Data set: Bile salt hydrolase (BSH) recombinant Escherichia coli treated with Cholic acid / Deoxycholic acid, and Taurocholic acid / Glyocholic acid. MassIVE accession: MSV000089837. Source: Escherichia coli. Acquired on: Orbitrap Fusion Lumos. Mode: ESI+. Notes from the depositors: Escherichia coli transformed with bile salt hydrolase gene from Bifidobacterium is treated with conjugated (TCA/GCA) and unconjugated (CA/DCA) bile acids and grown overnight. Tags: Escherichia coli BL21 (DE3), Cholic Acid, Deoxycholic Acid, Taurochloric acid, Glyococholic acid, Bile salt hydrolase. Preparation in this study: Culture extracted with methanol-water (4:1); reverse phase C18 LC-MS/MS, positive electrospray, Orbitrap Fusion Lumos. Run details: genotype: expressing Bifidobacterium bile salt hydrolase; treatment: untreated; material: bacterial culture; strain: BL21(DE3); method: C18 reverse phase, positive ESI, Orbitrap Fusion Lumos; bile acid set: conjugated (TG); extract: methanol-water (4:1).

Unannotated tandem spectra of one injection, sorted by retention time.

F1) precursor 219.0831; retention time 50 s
strong (>30%): 159.050 219.083
medium (5-30%): 62.982 86.993 177.061
weak (<5%): 84.081 95.049 148.074 148.080 148.085 148.090 148.095 201.072 202.056

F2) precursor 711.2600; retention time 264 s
strong (>30%): 167.082 227.104 296.126 321.158 344.184 413.206 478.196 595.276 613.286 711.264
medium (5-30%): 139.087 349.153 576.174 693.253

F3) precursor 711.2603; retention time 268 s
strong (>30%): 167.082 227.104 296.126 321.158 344.184 413.206 478.196 595.276 613.286 711.264
medium (5-30%): 139.087 349.153 576.174 693.253

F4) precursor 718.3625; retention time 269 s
strong (>30%): 181.098 482.264 500.274 530.285 718.366
medium (5-30%): 86.097 171.114 199.109 294.183 369.179 441.237 611.307 629.318 700.355

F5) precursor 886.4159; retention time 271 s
strong (>30%): 670.341 886.416
medium (5-30%): 195.113 199.108 227.103 324.156 409.245 437.240 522.220 551.283 573.288 635.304 653.314 767.357

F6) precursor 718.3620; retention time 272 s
strong (>30%): 181.098 482.264 500.274 530.285 718.366
medium (5-30%): 86.097 171.114 199.109 294.183 369.179 441.237 611.307 629.318 700.355

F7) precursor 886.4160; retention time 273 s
strong (>30%): 671.343 672.346
medium (5-30%): 195.113 199.108 227.102 324.155 325.159 637.309 654.318 655.320 670.341 769.362 852.400 870.410

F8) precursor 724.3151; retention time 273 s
strong (>30%): 437.206 619.276 724.319
medium (5-30%): 120.081 157.098 167.082 185.093 207.114 217.083 253.120 314.152 508.243 601.265 706.308

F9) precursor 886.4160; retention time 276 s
strong (>30%): 670.341 886.416
medium (5-30%): 195.113 199.108 227.103 324.156 409.245 437.240 522.220 551.283 573.288 635.304 653.314 868.405

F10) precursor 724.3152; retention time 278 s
strong (>30%): 437.206 619.276 724.319
medium (5-30%): 120.081 157.098 167.082 185.093 217.083 235.109 253.120 314.152 508.243 601.265 706.309

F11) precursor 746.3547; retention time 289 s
strong (>30%): 746.358
medium (5-30%): 217.135 244.167 682.360
weak (<5%): 84.081 129.103 147.114 167.082 195.077 226.156 259.076 292.131 411.205 488.290

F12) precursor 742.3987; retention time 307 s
strong (>30%): 742.402
medium (5-30%): 155.082 284.126 369.215 383.195 397.211 468.284 496.279 595.349
weak (<5%): 127.087 169.134 197.129 355.199 643.333

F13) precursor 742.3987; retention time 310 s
strong (>30%): 742.402
medium (5-30%): 155.082 284.126 369.216 383.195 397.211 468.285 496.280 595.349
weak (<5%): 169.134 197.130 256.131 355.200 643.333

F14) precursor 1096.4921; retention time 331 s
strong (>30%): 611.243 740.285 868.344
medium (5-30%): 226.082 241.082 337.115 357.214 369.141 483.184 500.211 594.216 723.259 757.312 851.318

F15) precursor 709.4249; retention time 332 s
strong (>30%): 301.152 497.275 709.428
medium (5-30%): 169.134 185.166 186.088 187.072 197.130 204.099 213.161 226.120 284.126 310.214 409.283

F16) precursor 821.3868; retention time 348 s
strong (>30%): 527.282 821.386
medium (5-30%): 226.118 323.171 328.165 428.214 430.229 617.275
weak (<5%): 115.086 392.164 410.203 509.272 757.387 803.376

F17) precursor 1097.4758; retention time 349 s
strong (>30%): 369.141 501.194 612.226 741.268 869.327
medium (5-30%): 229.155 241.082 244.093 355.125 357.213 484.167 629.252 758.295 851.316

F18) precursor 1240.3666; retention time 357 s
strong (>30%): 1142.389 1240.366
medium (5-30%): 201.123 670.232 816.301 881.294 979.270 1044.412 1094.297 1124.378
weak (<5%): 408.152 484.204 555.205 996.320

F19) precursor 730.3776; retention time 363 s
strong (>30%): 245.114 316.152 489.237 560.275 730.381
medium (5-30%): 120.081 143.119 171.114 199.109 201.088 217.135 227.104 245.130 486.274

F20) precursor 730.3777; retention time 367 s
strong (>30%): 245.114 316.152 489.237 560.275 730.381
medium (5-30%): 120.081 143.119 171.114 217.135 227.104 316.167 392.184 458.279 486.274

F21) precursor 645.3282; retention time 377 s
strong (>30%): 340.133 343.198 425.222 453.217 645.333
medium (5-30%): 86.096 104.053 183.149 211.144 217.137 344.201 447.224 510.238 627.318

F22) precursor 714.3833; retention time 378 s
strong (>30%): 470.264 714.386
medium (5-30%): 127.087 155.082 183.150 211.145 217.135 245.130 252.136 316.189 337.225 365.221 373.210
weak (<5%): 268.167

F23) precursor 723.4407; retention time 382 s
strong (>30%): 244.130 440.253 723.444
medium (5-30%): 86.097 143.119 147.077 169.134 171.114 268.167 284.198 381.252 452.326 480.321 553.338

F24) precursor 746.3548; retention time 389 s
strong (>30%): 746.358
medium (5-30%): 217.135 244.167 682.360
weak (<5%): 84.081 129.103 147.114 167.082 195.077 226.156 259.076 292.131 411.205 488.290

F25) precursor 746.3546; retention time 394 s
strong (>30%): 746.359
medium (5-30%): 217.135 244.167 251.152 286.178 682.360
weak (<5%): 110.072 167.082 183.150 223.157 226.156 259.076 488.290 496.316

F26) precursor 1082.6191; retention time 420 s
strong (>30%): 1082.618
medium (5-30%): 854.489 855.491 867.483 868.487
weak (<5%): 183.149 308.197 309.200 622.346 639.353 640.357 853.485 866.481 1064.608

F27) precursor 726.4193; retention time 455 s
strong (>30%): 482.300 726.422
medium (5-30%): 127.087 155.082 183.150 211.145 244.130 328.225 337.225 365.221
weak (<5%): 86.097 217.135 230.115 268.167

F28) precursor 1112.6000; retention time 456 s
strong (>30%): 781.461 914.462 1112.599
medium (5-30%): 120.081 217.133 245.128 342.181 427.270 455.265 472.292 486.271 583.324 682.392
weak (<5%): 555.329

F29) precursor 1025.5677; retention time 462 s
strong (>30%): 783.466 828.433 829.436
medium (5-30%): 120.081 217.134 245.128 342.181 455.265 456.269 583.324 584.327 585.330 782.464 827.430

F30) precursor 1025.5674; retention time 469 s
strong (>30%): 783.467 828.433 829.436
medium (5-30%): 120.081 217.134 245.129 342.182 343.185 455.266 456.269 583.325 584.328 585.330 782.464

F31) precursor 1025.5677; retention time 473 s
strong (>30%): 783.467 828.433 829.436
medium (5-30%): 120.081 217.134 218.137 245.128 342.181 455.265 456.269 583.324 584.328 585.331 782.465

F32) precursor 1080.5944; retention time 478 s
strong (>30%): 852.483 1080.594
medium (5-30%): 308.197 620.340 638.351 765.414 866.462
weak (<5%): 183.149 215.139 409.245 537.303 610.356 834.472 1062.582

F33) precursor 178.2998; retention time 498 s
strong (>30%): 72.056 73.923 98.984 125.834 132.055 140.991 159.964

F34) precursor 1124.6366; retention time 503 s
strong (>30%): 781.461 926.499 1124.636
medium (5-30%): 120.081 217.134 245.129 342.182 427.271 455.266 472.292 555.330 583.325 682.393
weak (<5%): 344.182

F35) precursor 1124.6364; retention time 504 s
strong (>30%): 783.467 927.502 928.505
medium (5-30%): 120.081 217.134 245.128 342.181 455.266 456.269 583.324 584.327 585.330 781.461 782.464

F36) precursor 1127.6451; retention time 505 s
strong (>30%): 929.508 1127.645
medium (5-30%): 120.081 217.134 456.269 584.328 585.330 586.333 782.464 783.467 784.469 927.501 928.505
weak (<5%): 343.185

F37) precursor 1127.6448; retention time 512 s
strong (>30%): 929.507 1127.644
medium (5-30%): 120.081 456.269 584.328 585.330 782.465 783.467 784.469 927.503 928.505
weak (<5%): 217.134 343.185 586.332

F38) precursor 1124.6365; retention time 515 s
strong (>30%): 926.499 1124.635
medium (5-30%): 120.081 217.134 245.128 342.181 427.271 455.265 472.292 583.324 682.392 781.461 827.430 880.529

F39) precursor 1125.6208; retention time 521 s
strong (>30%): 584.308 927.483 1125.621
medium (5-30%): 120.081 148.081 217.134 245.129 342.181 427.270 455.265 487.255 556.314 782.445
weak (<5%): 344.182

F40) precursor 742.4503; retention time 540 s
strong (>30%): 441.310 625.374 742.454
medium (5-30%): 86.097 127.087 155.082 183.150 211.145 217.135 231.172 284.141 324.230 484.294 512.290

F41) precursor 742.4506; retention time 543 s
strong (>30%): 441.310 625.374 742.454
medium (5-30%): 86.097 127.087 155.082 183.150 211.145 231.172 284.141 324.230 484.295 512.290 597.380

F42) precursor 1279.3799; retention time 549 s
strong (>30%): 466.157 1044.332 1062.341 1142.308 1160.320 1163.391 1181.402 1279.378
medium (5-30%): 148.074 148.079 148.084 648.262 960.203 1083.424

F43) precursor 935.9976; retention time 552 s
strong (>30%): 227.103 344.182
medium (5-30%): 196.060 199.108 217.134 229.118 277.085 722.300 763.909 764.412 820.275 838.285 926.497 935.995

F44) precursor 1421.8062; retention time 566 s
strong (>30%): 926.499 1421.805
medium (5-30%): 298.176 342.182 397.245 455.266 583.325 1078.631
weak (<5%): 217.134 296.197 427.271 472.292 555.329 950.573

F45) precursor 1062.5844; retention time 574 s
strong (>30%): 638.351 848.451 852.483
medium (5-30%): 215.139 308.197 391.234 409.245 519.293 537.303 594.361 610.356 620.340 834.472 1044.572

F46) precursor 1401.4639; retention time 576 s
strong (>30%): 1073.288 1074.379 1172.357
medium (5-30%): 148.079 148.084 564.134 579.240 666.274 746.238 764.251 975.309 976.403 1154.344 1401.463

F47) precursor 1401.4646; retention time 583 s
strong (>30%): 975.311 976.402 1074.379 1172.356
medium (5-30%): 666.271 764.249 779.354 877.337 958.393 960.208 1073.286 1154.344 1303.484 1401.466

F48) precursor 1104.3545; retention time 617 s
strong (>30%): 990.545 991.046
medium (5-30%): 200.139 227.103 230.114 344.182 436.076 467.141 663.095 776.179 875.248 926.498 932.522 948.480

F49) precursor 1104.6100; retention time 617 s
strong (>30%): 990.545 991.046 1104.610
medium (5-30%): 230.113 344.182 436.075 467.141 565.118 663.095 776.179 818.957 875.248 926.499 948.481

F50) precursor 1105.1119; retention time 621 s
strong (>30%): 991.046 991.547 1105.111
medium (5-30%): 200.139 344.182 777.182 819.460 933.020 948.481 949.484 990.546
weak (<5%): 227.103 926.499 927.502

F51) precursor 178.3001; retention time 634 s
strong (>30%): 75.066 97.039 98.865 98.984 102.975 159.964

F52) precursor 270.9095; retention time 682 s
strong (>30%): 240.232
medium (5-30%): 57.070 148.079 247.893 254.248
weak (<5%): 72.081 95.085 148.068 148.074 148.085 148.090 148.096 183.174 209.908

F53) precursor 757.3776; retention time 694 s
strong (>30%): 344.182
medium (5-30%): 148.066 148.071 148.077 148.083 148.088 199.108 227.103 229.118 267.134 326.172 414.202
weak (<5%): 148.061 148.094

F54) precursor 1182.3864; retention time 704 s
strong (>30%): 466.158 520.205 535.179 636.193 718.269 747.225 765.236 816.246 834.256 863.212 929.331 932.234 1045.318
medium (5-30%): 391.162

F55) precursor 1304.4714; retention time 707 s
strong (>30%): 649.247 667.258 765.235 863.211 976.296 977.387 1075.364
medium (5-30%): 230.114 391.162 409.173 520.204 538.216 636.191 878.318

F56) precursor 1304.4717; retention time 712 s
strong (>30%): 667.257 765.234 863.211 976.295 977.386 1075.363
medium (5-30%): 329.182 381.177 409.172 520.204 538.215 636.191 649.247 878.318

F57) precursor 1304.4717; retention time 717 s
strong (>30%): 667.257 863.211 976.296 1075.364
medium (5-30%): 381.177 409.172 520.205 538.215 636.191 649.246 747.223 765.235 878.318 977.388

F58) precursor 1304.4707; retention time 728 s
strong (>30%): 863.211 976.295 1075.363
medium (5-30%): 230.114 329.182 466.158 520.204 564.134 636.192 649.247 667.257 747.223 860.306 977.386

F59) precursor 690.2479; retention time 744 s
strong (>30%): 335.237 460.252 478.262 496.273 514.283
medium (5-30%): 126.022 209.132 227.143 235.148 253.159 317.226 353.247 690.247
weak (<5%): 352.158

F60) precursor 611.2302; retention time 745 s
strong (>30%): 534.182 552.193 570.203 588.214
medium (5-30%): 148.064 148.069 148.075 148.080 148.086 148.091 369.136 532.166 552.228
weak (<5%): 588.250

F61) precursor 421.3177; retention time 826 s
strong (>30%): 377.263
medium (5-30%): 376.260
weak (<5%): 148.076 148.082 209.128 210.132 218.129 219.132 275.175 276.179 294.189 302.186 303.190 395.273

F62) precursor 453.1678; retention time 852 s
strong (>30%): 453.167
medium (5-30%): 69.043 93.990 132.969 148.083 148.124 241.823 343.806

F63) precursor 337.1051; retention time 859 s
strong (>30%): 337.105
medium (5-30%): 123.080 161.959 215.853

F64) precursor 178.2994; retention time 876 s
strong (>30%): 134.096
medium (5-30%): 62.082 86.079 131.123 133.978 163.180

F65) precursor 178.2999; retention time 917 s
strong (>30%): 134.096 149.120
medium (5-30%): 54.018 121.089 125.084 129.854 155.157 174.150

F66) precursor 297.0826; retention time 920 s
strong (>30%): 91.057 148.070 148.075 148.081 148.086 148.091 148.096 256.263 266.999 283.030
medium (5-30%): 148.066 148.106 148.110 180.973

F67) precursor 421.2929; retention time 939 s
strong (>30%): 421.293
weak (<5%): 74.997 75.030 188.105 229.079 307.851 316.390

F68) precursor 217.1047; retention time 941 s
strong (>30%): 217.105
medium (5-30%): 79.052 92.105 148.034 148.068 148.078
weak (<5%): 60.066 72.046 148.161 150.172 153.975

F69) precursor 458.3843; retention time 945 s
strong (>30%): 69.080 73.081 105.085 116.004 118.946 126.097 131.048 133.879 136.972 143.992 247.036 274.311 302.105 368.750

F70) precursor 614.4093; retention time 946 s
strong (>30%): 614.409
medium (5-30%): 326.107 596.400
weak (<5%): 78.087 91.940 106.065 158.831 243.990 258.837 271.049 282.839 388.751 411.096 449.117

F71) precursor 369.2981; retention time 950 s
strong (>30%): 369.298
medium (5-30%): 148.068 148.078
weak (<5%): 76.956 81.890 148.058 170.069 331.948

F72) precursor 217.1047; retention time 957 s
strong (>30%): 217.105
medium (5-30%): 57.049 66.081 73.102 127.966 174.131
weak (<5%): 103.131 116.060 172.009

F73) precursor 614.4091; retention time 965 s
strong (>30%): 614.409
medium (5-30%): 106.065 211.881 227.022 291.823 327.694 492.401 596.398
weak (<5%): 157.204 195.798 232.996 273.181 329.079 341.783

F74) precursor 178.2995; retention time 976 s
strong (>30%): 134.096 148.073 148.078 148.084 149.120
medium (5-30%): 54.050 71.955 121.089 147.046 148.063 148.068 148.089 148.094 163.872

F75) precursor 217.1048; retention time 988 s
strong (>30%): 217.105
medium (5-30%): 75.003 148.038 148.052 148.078 148.118 185.828 205.832
weak (<5%): 74.104 80.092 144.080

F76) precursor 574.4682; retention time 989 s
strong (>30%): 92.927 98.901 129.055 145.809 150.959 161.947 178.193 194.051 394.407 397.744 470.315 518.929 533.454

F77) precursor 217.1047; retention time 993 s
strong (>30%): 217.105
medium (5-30%): 148.080
weak (<5%): 125.889 141.823 144.886 176.885

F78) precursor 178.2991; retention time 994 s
strong (>30%): 134.096 149.120
medium (5-30%): 67.046 121.088 125.852 128.918 163.135

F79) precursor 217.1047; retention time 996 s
strong (>30%): 217.105
medium (5-30%): 148.078
weak (<5%): 55.968 58.945 94.915 177.830 203.000

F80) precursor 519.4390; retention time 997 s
strong (>30%): 519.438
medium (5-30%): 110.061 116.115 118.108 122.153 126.848 128.162 159.201 166.101 227.877 315.267 356.265 433.291

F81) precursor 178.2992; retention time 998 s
strong (>30%): 134.096 148.076 148.082 149.120
medium (5-30%): 79.868 107.073 148.038 148.059 148.064 148.070 148.087 148.093 148.098 163.136

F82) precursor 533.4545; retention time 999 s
strong (>30%): 533.454
medium (5-30%): 148.083 148.093 384.974
weak (<5%): 72.973 125.032 142.944

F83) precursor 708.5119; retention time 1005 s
strong (>30%): 327.080 495.269 551.332 607.395 663.457
medium (5-30%): 383.143 439.206 708.515
weak (<5%): 251.048 495.226 551.283 663.412

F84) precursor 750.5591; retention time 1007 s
strong (>30%): 88.112
medium (5-30%): 148.078 148.104
weak (<5%): 101.011 104.917 124.065 130.835

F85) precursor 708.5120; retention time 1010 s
strong (>30%): 495.269 551.332 607.395 663.458
medium (5-30%): 327.080 383.143 439.206 708.516
weak (<5%): 184.925 190.797 263.264 315.308 379.831 663.415

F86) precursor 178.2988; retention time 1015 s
strong (>30%): 134.096 149.120
medium (5-30%): 105.078 121.089 141.941

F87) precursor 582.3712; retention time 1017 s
strong (>30%): 537.313
medium (5-30%): 327.078 397.156 467.235 582.371
weak (<5%): 118.932 140.003 184.817 226.071 392.889 442.012 512.622 552.934

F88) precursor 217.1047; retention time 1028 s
strong (>30%): 217.105
medium (5-30%): 148.065 148.080
weak (<5%): 113.984 142.893 154.046 187.845 187.936

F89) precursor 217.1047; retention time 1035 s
strong (>30%): 217.105
medium (5-30%): 148.066 148.071 148.076 148.082 148.088 148.093 148.098
weak (<5%): 99.928 148.046 148.061 151.020 164.895 184.070

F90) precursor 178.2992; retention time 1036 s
strong (>30%): 134.096 148.076 148.082 148.087 148.093 149.120
medium (5-30%): 121.089 148.060 148.065 148.071 148.099 148.104 148.119 163.135

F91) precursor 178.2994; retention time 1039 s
strong (>30%): 134.096 149.120
medium (5-30%): 65.999 82.061 84.948 92.997 121.089 127.838 163.136 166.003
